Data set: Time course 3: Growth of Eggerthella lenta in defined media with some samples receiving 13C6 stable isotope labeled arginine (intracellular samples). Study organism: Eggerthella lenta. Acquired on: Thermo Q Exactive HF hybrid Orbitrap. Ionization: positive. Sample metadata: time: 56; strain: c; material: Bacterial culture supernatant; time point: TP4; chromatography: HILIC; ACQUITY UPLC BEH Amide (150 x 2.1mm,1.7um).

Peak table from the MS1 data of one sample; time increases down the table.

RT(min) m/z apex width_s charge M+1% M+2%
3.13 75.100 5.7e5 3 - - -
3.13 87.004 5.4e4 29 - - -
3.13 99.948 4.6e4 17 - - -
3.13 74.100 4.4e4 7 - - -
3.13 154.134 4.1e4 32 - - -
3.14 77.039 5.9e5 9 - - -
3.14 214.064 1.0e5 6 - - -
3.14 196.152 9.0e4 53 - - -
3.14 214.060 7.6e4 21 - - -
3.16 196.161 2.4e5 10 - - -
3.16 182.978 1.8e5 5 - - -
3.16 240.233 9.3e4 6 - - -
3.16 272.186 8.9e4 7 - - -
3.16 141.927 6.6e4 31 - - -
3.16 145.097 5.9e4 36 - - -
3.16 182.940 5.7e4 42 - - -
3.16 434.821 4.5e4 40 - - -
3.16 212.165 4.2e4 8 - - -
3.17 142.004 1.7e5 10 - - -
3.17 214.977 6.0e4 3 - - -
3.17 449.814 4.5e4 24 - - -
3.18 176.074 1.4e5 21 - - -
3.18 244.867 5.4e4 56 - - -
3.18 258.243 4.6e4 17 - - -
3.18 194.118 4.0e4 22 - - -
3.19 214.112 1.6e5 3 - - -
3.19 277.860 5.4e4 66 - - -
3.19 302.269 5.3e4 17 - - -
3.19 77.999 4.6e4 10 - - -
3.19 371.316 4.2e4 11 - - -
3.19 137.107 4.2e4 11 - - -
3.19 121.065 3.9e4 13 - - -
3.20 404.301 4.9e4 7 - - -
3.20 159.027 4.8e4 57 - - -
3.20 309.895 4.8e4 26 - - -
3.20 228.232 4.7e4 12 - - -
3.20 437.796 4.7e4 8 - - -
3.20 139.098 4.0e4 13 - - -
3.20 202.090 3.9e4 7 - - -
3.21 258.886 4.7e4 12 - - -
3.21 110.060 4.6e4 19 - - -
3.22 214.150 1.7e5 6 - - -
3.22 99.014 7.6e4 9 - - -
3.22 337.121 4.0e4 3 - - -
3.22 187.144 2.9e5 7 - - -
3.22 73.076 2.7e5 81 - - -
3.22 192.138 2.5e5 329 - - -
3.22 198.196 9.8e4 17 - - -
3.22 197.168 8.3e4 23 - - -
3.22 200.074 4.1e4 41 - - -
3.23 60.045 5.3e5 9 - - -
3.23 196.180 2.2e5 54 - - -
3.23 139.089 6.6e4 7 - - -
3.23 181.133 4.8e4 42 - - -
3.23 394.353 4.6e4 48 - - -
3.23 157.170 4.1e4 20 - - -
3.24 208.154 1.5e5 16 - - -
3.24 214.125 7.9e4 12 - - -
3.25 160.133 4.6e4 14 - - -
3.26 196.183 8.5e4 3 - - -
3.26 140.967 5.1e4 10 - - -
3.26 344.228 4.0e4 18 - - -
3.27 170.081 1.5e5 23 - - -
3.27 215.105 1.0e5 8 - - -
3.27 181.170 5.0e4 17 - - -
3.27 153.139 4.9e4 9 - - -
3.27 214.211 4.5e4 6 - - -
3.27 213.974 4.4e4 14 - - -
3.27 146.987 4.1e4 6 - - -
3.28 99.092 3.8e4 16 - - -
3.29 103.087 1.8e5 111 - - -
3.29 214.144 1.5e5 5 - - -
3.30 197.169 8.9e4 12 - - -
3.30 155.155 3.9e4 9 - - -
3.31 214.132 5.2e4 6 - - -
3.32 214.041 4.9e4 5 - - -
3.33 88.076 5.1e5 38 - - -
3.33 214.112 2.1e5 11 - - -
3.33 74.099 1.2e5 4 - - -
3.33 245.096 6.0e4 11 - - -
3.33 74.100 5.8e4 8 - - -
3.33 214.978 5.8e4 8 - - -
3.33 165.139 4.1e4 23 - - -
3.34 77.039 5.8e5 15 - - -
3.34 214.204 4.8e4 11 - - -
3.35 237.006 1.7e5 6 - - -
3.35 182.976 1.7e5 10 - - -
3.35 144.976 7.1e4 19 - - -
3.35 196.149 5.7e4 6 - - -
3.35 119.975 3.9e4 20 - - -
3.36 218.091 5.9e4 21 - - -
3.36 377.958 4.3e4 6 - - -
3.39 182.977 1.5e5 12 - - -
3.39 74.109 4.8e4 8 - - -
3.39 206.067 4.1e4 15 - - -
3.40 196.161 2.0e5 11 - - -
3.40 215.105 9.3e4 4 - - -
3.40 198.196 8.4e4 6 - - -
3.40 215.036 4.9e4 8 - - -
3.41 214.067 1.9e5 6 - - -
